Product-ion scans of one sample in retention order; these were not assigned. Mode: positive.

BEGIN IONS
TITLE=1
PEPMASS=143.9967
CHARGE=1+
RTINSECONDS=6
122.0191 44
121.9662 21
120.9805 5
120.0235 28
102.9703 17
102.9483 5
97.0078 11
84.9598 100
END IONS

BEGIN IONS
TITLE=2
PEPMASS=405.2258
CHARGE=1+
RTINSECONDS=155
405.2249 100
387.2166 13
312.1958 2
117.0133 2
86.0965 2
END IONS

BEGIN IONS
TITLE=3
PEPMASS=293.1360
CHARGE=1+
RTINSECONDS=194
293.1371 100
272.2514 5
230.1537 8
81.0226 5
END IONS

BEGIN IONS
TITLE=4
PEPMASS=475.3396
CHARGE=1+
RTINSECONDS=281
475.3400 100
433.2830 18
295.0294 4
277.6933 5
130.1450 3
END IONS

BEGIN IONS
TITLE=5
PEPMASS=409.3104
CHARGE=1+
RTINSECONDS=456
409.3081 100
363.2466 5
352.3753 5
217.1586 6
203.1438 6
145.1333 6
101.1091 4
86.0963 5
END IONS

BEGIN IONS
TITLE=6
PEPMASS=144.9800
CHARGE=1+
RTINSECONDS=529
144.9820 4
121.9661 100
103.9555 12
62.9294 21
END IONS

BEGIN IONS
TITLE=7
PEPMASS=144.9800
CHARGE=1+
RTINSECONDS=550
144.9821 4
121.9661 100
120.9649 2
103.9555 13
62.9295 18
END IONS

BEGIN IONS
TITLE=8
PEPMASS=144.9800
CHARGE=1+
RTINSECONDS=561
144.9820 3
121.9661 100
103.9555 14
62.9294 20
END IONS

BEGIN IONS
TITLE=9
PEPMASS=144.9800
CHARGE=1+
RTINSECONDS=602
144.9822 4
121.9661 100
120.9652 2
103.9555 12
62.9294 19
END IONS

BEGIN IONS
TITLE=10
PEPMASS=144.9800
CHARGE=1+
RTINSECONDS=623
144.9828 5
121.9661 100
103.9556 12
62.9295 18
END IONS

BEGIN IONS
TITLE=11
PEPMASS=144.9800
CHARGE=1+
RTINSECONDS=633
144.9821 6
121.9661 100
120.9647 3
103.9555 14
62.9294 19
END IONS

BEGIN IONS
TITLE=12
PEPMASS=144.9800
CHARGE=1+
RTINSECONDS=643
144.9823 5
121.9662 100
103.9556 14
62.9295 22
END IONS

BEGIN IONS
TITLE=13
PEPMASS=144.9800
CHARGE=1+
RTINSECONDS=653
144.9824 4
121.9661 100
103.9555 11
62.9294 18
END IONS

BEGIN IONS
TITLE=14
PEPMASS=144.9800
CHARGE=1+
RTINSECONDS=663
144.9823 4
121.9661 100
103.9556 10
62.9295 18
END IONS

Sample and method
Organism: Rattus
MS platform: Q Exactive
Preparation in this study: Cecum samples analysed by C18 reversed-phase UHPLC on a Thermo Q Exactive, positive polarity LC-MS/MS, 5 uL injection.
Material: cecum
Method: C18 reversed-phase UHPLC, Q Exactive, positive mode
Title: SEED - Rat Cecum
